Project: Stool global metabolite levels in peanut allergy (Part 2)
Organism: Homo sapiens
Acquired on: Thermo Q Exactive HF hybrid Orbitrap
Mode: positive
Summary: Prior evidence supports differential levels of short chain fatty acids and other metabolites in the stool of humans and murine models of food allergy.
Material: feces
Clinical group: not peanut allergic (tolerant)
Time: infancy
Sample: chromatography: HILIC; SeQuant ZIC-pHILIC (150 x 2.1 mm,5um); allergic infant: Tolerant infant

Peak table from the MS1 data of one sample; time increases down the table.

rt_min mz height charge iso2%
11.81 90.0920 2.6e5 - -
11.81 313.1125 2.3e5 - -
11.81 203.1130 1.8e5 - -
11.81 148.0046 1.6e5 - -
11.81 282.1168 1.6e5 - -
11.81 256.1665 1.4e5 - -
11.81 122.0815 1.4e5 - -
11.81 288.1203 1.3e5 - -
11.81 148.4883 1.2e5 - -
11.84 158.0454 3.3e5 - -
11.84 313.1152 2.3e5 - -
11.84 69.0343 1.6e5 - -
11.84 303.1787 1.4e5 - -
11.86 118.0401 2.2e5 - -
11.86 135.0484 1.3e5 - -
11.88 130.0868 1.9e5 - -
11.88 196.0821 1.6e5 - -
11.88 117.7831 1.5e5 3 -
11.88 118.3915 1.4e5 - -
11.91 188.0559 5.1e5 - -
11.91 212.0544 3.1e5 1 -
11.91 258.1572 2.3e5 - -
11.91 285.1176 1.5e5 - -
11.91 282.1196 1.4e5 - -
11.91 146.0816 1.3e5 - -
11.91 133.1056 1.3e5 - -
11.93 139.0182 4.0e5 - -
11.93 212.0562 3.7e5 1 -
11.93 329.1721 3.6e5 1 -
11.93 161.0561 2.6e5 - -
11.93 220.0804 2.6e5 - -
11.93 212.1746 2.6e5 - -
11.93 142.0865 1.7e5 - -
11.93 83.0498 1.6e5 - -
11.95 119.0838 5.7e5 - -
11.95 220.0824 4.0e5 - -
11.95 258.1545 3.0e5 - -
11.95 203.1142 3.0e5 - -
11.95 329.1753 2.9e5 1 -
11.95 145.1058 2.2e5 - -
11.95 82.0657 1.6e5 - -
11.95 285.1204 1.4e5 - -
11.95 170.1654 1.4e5 - -
11.95 166.0705 1.2e5 - -
11.97 139.0556 2.9e5 - -
11.97 118.1335 1.9e5 - -
11.97 303.1756 1.3e5 - -
11.97 134.0729 1.3e5 - -
11.99 435.1948 2.3e5 - -
12.02 146.1181 2.3e5 - -
12.02 261.1067 2.1e5 - -
12.02 244.2030 2.1e5 - -
12.02 159.0763 1.9e5 - -
12.02 142.0868 1.7e5 - -
12.02 117.7821 1.7e5 - -
12.02 74.0244 1.3e5 - -
12.04 244.1645 5.2e5 - -
12.04 139.0182 3.3e5 - -
12.04 166.0716 2.8e5 - -
12.04 333.1862 2.6e5 - -
12.04 333.1894 2.3e5 - -
12.04 201.0878 2.2e5 - -
12.04 310.1741 1.9e5 - -
12.04 241.0828 1.9e5 - -
12.04 116.0346 1.8e5 - -
12.04 118.1016 1.7e5 - -
12.04 261.1092 1.6e5 - -
12.04 142.1228 1.4e5 - -
12.04 477.2535 1.2e5 - -
12.07 365.1035 6.5e5 1 -
12.07 241.0803 2.8e5 - -
12.07 189.1603 2.6e5 - -
12.07 178.0087 1.3e5 - -
12.07 304.1597 1.2e5 - -
12.07 106.0305 1.2e5 - -
12.09 175.1085 3.6e5 - -
12.09 144.9824 3.5e5 - -
12.09 244.2007 1.8e5 - -
12.09 191.0669 1.7e5 - -
12.09 214.0916 1.6e5 - -
12.11 365.1069 5.2e5 - -
12.11 230.2504 4.2e5 - -
12.11 261.1261 2.7e5 1 -
12.11 79.0437 2.5e5 - -
12.11 310.1775 1.4e5 - -
12.11 239.1323 1.3e5 - -
12.11 182.0447 1.2e5 - -
12.13 72.0815 4.9e5 - -
12.13 230.1244 3.5e5 1 -
12.13 176.0619 3.1e5 - -
12.13 118.0619 1.7e5 - -
12.13 175.0721 1.6e5 - -
12.13 163.1333 1.6e5 - -
12.13 146.0817 1.3e5 - -
12.16 291.1197 4.0e5 1 -
12.16 206.1019 3.2e5 - -
12.16 203.1185 2.2e5 - -
12.16 256.1360 1.6e5 - -
12.16 226.0384 1.4e5 - -
12.19 276.1675 7.1e5 1 -
12.19 244.1394 2.8e5 - -
12.19 232.1924 1.9e5 - -
12.19 142.1231 1.7e5 - -
12.19 176.0757 1.4e5 - -
12.21 276.1654 7.1e5 1 -
12.21 164.0921 6.7e5 - -
12.21 244.1411 4.6e5 - -
12.21 206.1030 4.0e5 - -
12.21 212.1760 3.9e5 - -
12.21 205.1178 3.5e5 - -
12.21 171.1494 3.4e5 - -
12.21 291.1170 3.4e5 - -
12.21 275.1722 2.7e5 1 28
12.21 213.0991 2.7e5 - -
12.21 159.1124 1.9e5 - -
12.21 86.0970 1.7e5 - -
12.21 176.0568 1.7e5 - -
12.21 88.0764 1.2e5 - -
12.21 259.1410 1.2e5 - -
12.24 249.1068 2.8e5 - -
12.24 275.1699 2.2e5 1 34
12.24 214.0589 1.7e5 - -
12.24 201.1106 1.5e5 - -
12.24 126.0224 1.5e5 - -
12.24 133.1056 1.3e5 - -
12.26 373.1788 7.0e5 1 -
12.26 246.1074 4.3e5 1 -
12.26 102.1283 2.6e5 - -
12.26 159.0402 2.6e5 - -
12.26 176.0186 2.2e5 - -
12.26 146.1178 1.9e5 - -
12.26 201.1112 1.9e5 - -
12.26 305.1801 1.7e5 - -
12.26 181.1052 1.5e5 - -
12.26 200.1033 1.5e5 - -
12.26 189.1603 1.3e5 - -
12.26 130.0980 1.2e5 - -
12.26 86.0608 1.2e5 - -
12.26 97.9919 1.2e5 - -
12.29 221.1650 6.4e5 1 -
12.29 70.0659 5.8e5 - -
12.29 246.1093 3.8e5 1 -
12.29 175.5487 3.0e5 - -
12.29 114.0555 3.0e5 - -
12.29 249.1091 2.7e5 - -
12.29 176.6602 2.6e5 - -
12.29 352.1997 2.1e5 - -
12.29 203.1760 2.0e5 - -
12.29 160.0739 2.0e5 - -
12.29 131.0820 1.4e5 - -
12.29 214.0906 1.4e5 - -
12.29 220.0668 1.3e5 - -
12.29 175.5921 1.3e5 - -
12.31 373.1817 7.7e5 1 -
12.31 244.1662 6.3e5 - -
12.31 115.0870 2.9e5 - -
12.31 169.0975 2.0e5 - -
12.31 245.1119 1.7e5 - -
12.33 248.1595 5.4e5 - -
12.33 236.1839 5.1e5 - -
12.33 205.1187 3.6e5 - -
12.33 159.1128 3.2e5 - -
12.33 259.0916 2.9e5 - -
12.33 180.0448 1.6e5 - -
12.33 399.2327 1.2e5 - -
12.35 133.0976 3.8e5 - -
12.35 189.1238 2.4e5 - -
12.35 259.0937 1.8e5 - -
12.35 158.0929 1.6e5 1 -
12.35 175.5510 1.5e5 - -
12.35 245.1143 1.5e5 - -
12.35 176.6579 1.4e5 - -
12.35 178.1033 1.3e5 - -
12.35 275.1333 1.2e5 - -
12.35 220.0679 1.2e5 - -
12.37 275.1361 1.2e5 - -
12.37 180.6027 1.2e5 - -
12.40 166.1231 3.7e5 - -
12.40 160.0970 3.1e5 - -
12.40 156.5930 2.6e5 - -
12.40 540.1998 1.8e5 - -
12.40 305.1832 1.3e5 - -
12.42 272.1707 7.2e5 1 -
12.42 221.1655 4.1e5 - -
12.42 160.0971 3.2e5 - -
12.42 222.1334 2.5e5 - -
12.42 312.1793 1.2e5 - -
12.45 156.1387 3.3e5 1 -
12.45 201.1601 3.3e5 - -
12.45 332.1946 1.8e5 - -
12.45 247.1582 1.6e5 - -
12.47 176.0680 5.6e5 - -
12.47 284.1730 2.0e5 1 -
12.47 284.1704 1.6e5 1 -
12.49 272.1724 7.9e5 1 -
12.49 170.1291 2.7e5 - -
12.49 222.1345 2.5e5 - -
12.49 361.1514 2.4e5 - -
12.49 271.1387 1.9e5 - -
12.49 262.1408 1.9e5 - -
12.49 265.6272 1.3e5 2 -
12.49 262.1382 1.3e5 - -
12.49 205.1193 1.2e5 - -
12.51 204.0983 5.0e5 - -
12.51 176.0598 3.2e5 - -
12.51 245.0760 2.6e5 - -
12.51 332.1912 2.5e5 - -
12.51 135.0850 1.9e5 - -
12.51 282.1909 1.2e5 - -
12.53 245.0778 2.5e5 - -
12.53 271.1413 1.4e5 - -
12.55 276.1178 3.3e5 1 -
12.55 167.9898 2.3e5 - -
12.55 140.0347 1.9e5 - -
12.55 255.0658 1.5e5 - -
12.58 276.1202 2.6e5 1 -
12.58 168.0681 2.3e5 - -
12.58 214.0914 1.8e5 - -
12.58 146.1180 1.8e5 - -
12.58 289.1631 1.7e5 - -
12.58 134.0455 1.5e5 - -
12.58 127.0688 1.4e5 - -
12.58 201.1606 1.3e5 - -
12.60 298.1021 5.2e5 1 -
12.60 219.1526 2.6e5 - -
12.60 255.0634 1.7e5 - -
12.60 289.1603 1.4e5 - -
12.60 146.9809 1.3e5 - -
12.60 220.0267 1.3e5 - -
12.62 258.1439 5.5e5 1 -
12.62 298.1046 4.1e5 1 -
12.62 334.1259 2.8e5 1 -
12.62 94.0294 2.3e5 - -
12.62 315.1564 1.9e5 - -
12.62 335.1541 1.4e5 - -
12.64 258.1458 6.0e5 1 -
12.64 163.0506 3.6e5 - -
12.64 334.1227 3.0e5 1 -
12.64 164.0744 2.3e5 - -
12.64 206.1390 1.7e5 - -
12.64 97.9920 1.6e5 - -
12.64 190.1229 1.4e5 - -
12.64 315.1533 1.3e5 - -
12.64 231.0986 1.2e5 - -
12.67 167.9900 2.4e5 - -
12.67 175.0719 1.5e5 - -
12.67 134.1090 1.4e5 - -
12.67 170.0121 1.2e5 - -
12.69 263.1589 1.3e5 - -
12.69 250.0834 1.2e5 - -
12.71 303.1788 2.8e5 1 -
12.71 234.0421 1.8e5 - -
12.71 94.0295 1.4e5 - -
12.71 188.1034 1.3e5 - -
12.71 134.1100 1.3e5 - -
12.73 269.1344 1.7e5 1 -
12.75 303.1761 2.7e5 - -
12.75 205.0824 2.5e5 - -
12.75 269.1367 2.0e5 1 -
12.75 319.1708 1.5e5 - -
12.75 182.0665 1.2e5 - -
12.77 175.0830 7.5e5 - -
12.77 162.0765 6.2e5 - -
12.77 248.1608 6.1e5 1 -
12.77 191.1395 4.4e5 - -
12.77 171.1131 4.2e5 - -
12.77 234.0438 3.0e5 1 -
12.77 206.1393 2.5e5 - -
12.77 261.1547 2.1e5 1 -
12.77 86.0971 1.7e5 - -
12.77 319.1740 1.5e5 - -
12.77 192.0329 1.4e5 - -
12.77 97.9921 1.4e5 - -
12.77 235.0758 1.4e5 - -
12.79 230.0779 2.5e5 - -
12.79 204.0986 1.6e5 - -
12.81 286.1439 1.7e5 2 -
12.83 253.1173 2.3e5 - -
12.83 106.0505 1.7e5 - -
12.85 275.1719 6.3e5 1 -
12.85 253.1192 2.8e5 - -
12.85 206.1393 2.6e5 - -
12.85 286.1470 1.8e5 2 -
12.92 230.1870 2.2e5 - -
12.92 244.1664 2.1e5 - -
12.92 216.1350 1.8e5 - -
12.94 198.1605 7.4e5 1 -
12.94 408.1671 4.2e5 1 -
12.94 301.1493 2.8e5 - -
12.94 255.0621 2.2e5 - -
12.94 74.0972 2.1e5 - -
12.94 175.1446 1.3e5 - -
12.96 408.1639 3.5e5 1 -
12.96 255.0602 1.5e5 - -
12.98 106.0868 5.0e5 - -
12.98 122.0817 2.8e5 - -
12.98 301.1514 2.7e5 - -
13.00 230.0778 1.4e5 - -
13.07 289.1625 6.7e5 1 -
13.09 234.1453 6.9e5 1 -
13.09 218.1506 1.9e5 - -
13.09 88.0764 1.4e5 - -
13.09 318.1757 1.3e5 - -
13.11 156.0772 6.1e5 1 -
13.11 261.1559 4.3e5 1 -
13.11 128.1074 4.3e5 - -
13.15 262.1519 2.0e5 - -
13.15 278.1258 1.7e5 - -
13.18 209.6063 1.2e5 - -
13.20 275.1721 3.5e5 1 -
13.20 241.1304 1.3e5 - -
13.20 290.1471 1.2e5 - -
13.22 319.1147 1.7e5 1 -
13.22 278.1234 1.7e5 - -
13.24 319.1121 1.8e5 1 -
13.24 233.1432 1.4e5 - -
13.24 241.1286 1.4e5 - -
13.32 147.1131 8.1e5 1 -
13.37 89.1080 8.3e5 1 -
13.39 317.1468 2.0e5 1 -
13.39 130.0867 1.6e5 - -
13.39 286.1493 1.5e5 1 -
13.39 218.1255 1.2e5 - -
13.41 72.0816 4.9e5 - -
13.41 347.2301 2.5e5 1 -
13.41 317.1440 2.1e5 1 -
13.41 191.1216 1.5e5 - -
13.41 369.2089 1.2e5 1 -
13.43 161.1285 5.4e5 - -
13.43 347.2271 3.0e5 1 -
13.43 214.0912 1.9e5 - -
13.43 286.1520 1.8e5 1 -
13.43 145.1056 1.4e5 - -
13.45 241.1158 7.6e5 1 -
13.45 205.0823 5.3e5 1 -
13.45 213.0986 3.4e5 - -
13.45 249.1449 2.4e5 1 -
13.45 190.1189 2.0e5 - -
13.48 159.1847 1.6e5 - -
13.52 236.1839 7.0e5 - -
13.52 204.0506 5.1e5 1 -
13.52 233.1497 2.3e5 1 -
13.52 269.1229 2.0e5 1 -
13.54 301.1492 3.0e5 1 -
13.54 276.1542 2.3e5 1 -
13.54 276.1562 2.2e5 1 -
13.54 269.1206 1.5e5 - -
13.59 189.1599 2.1e5 - -
13.59 130.0868 1.7e5 - -
13.59 74.0608 1.5e5 - -
13.61 123.1002 4.0e5 - -
13.63 159.1848 3.4e5 - -
13.63 301.1515 2.5e5 - -
13.65 258.1455 2.7e5 1 -
13.65 166.1077 1.7e5 - -
13.69 258.1438 3.0e5 1 -
13.69 355.1227 2.0e5 1 -
13.69 123.0408 1.2e5 - -
13.75 152.1284 3.5e5 1 -
13.78 128.9539 6.6e5 - -
13.78 160.1467 4.7e5 1 -
13.78 177.1237 3.3e5 - -
13.78 163.1330 3.3e5 - -
13.78 81.0535 2.1e5 - -
13.78 199.1192 1.5e5 - -
13.78 309.1263 1.5e5 1 -
13.78 287.1446 1.3e5 - -
13.78 214.0914 1.2e5 - -
13.80 309.1291 1.6e5 1 -
13.82 247.1835 2.4e5 - -
13.84 159.1853 4.1e5 1 -
13.84 247.1403 4.1e5 - -
13.86 234.0772 7.9e5 1 -
13.86 144.9825 6.4e5 - -
13.86 123.1002 3.8e5 - -
13.86 90.0920 1.5e5 - -
13.86 105.0428 1.2e5 - -
13.88 177.0508 5.2e5 - -
13.88 159.1130 4.3e5 1 -
13.88 146.0968 1.4e5 - -
13.90 72.0815 5.1e5 - -
13.90 164.0670 2.0e5 - -
13.90 244.6564 1.2e5 - -
13.98 128.9538 8.1e5 - -
13.98 176.1033 1.5e5 - -
13.98 123.0407 1.2e5 - -
14.01 234.0776 4.4e5 - -
14.01 217.1060 1.5e5 - -
14.01 277.1517 1.4e5 - -
14.03 136.0971 8.5e5 - -
14.03 247.1640 1.2e5 1 -
14.05 247.1663 1.5e5 1 -
14.07 132.1387 3.8e5 - -
14.07 300.3423 1.3e5 - -
14.12 146.9806 2.7e5 - -
14.14 202.1553 1.3e5 - -
14.16 202.2276 1.3e5 - -
14.18 139.0181 8.3e5 - -
14.18 180.0447 1.6e5 - -
14.18 226.0925 1.6e5 - -
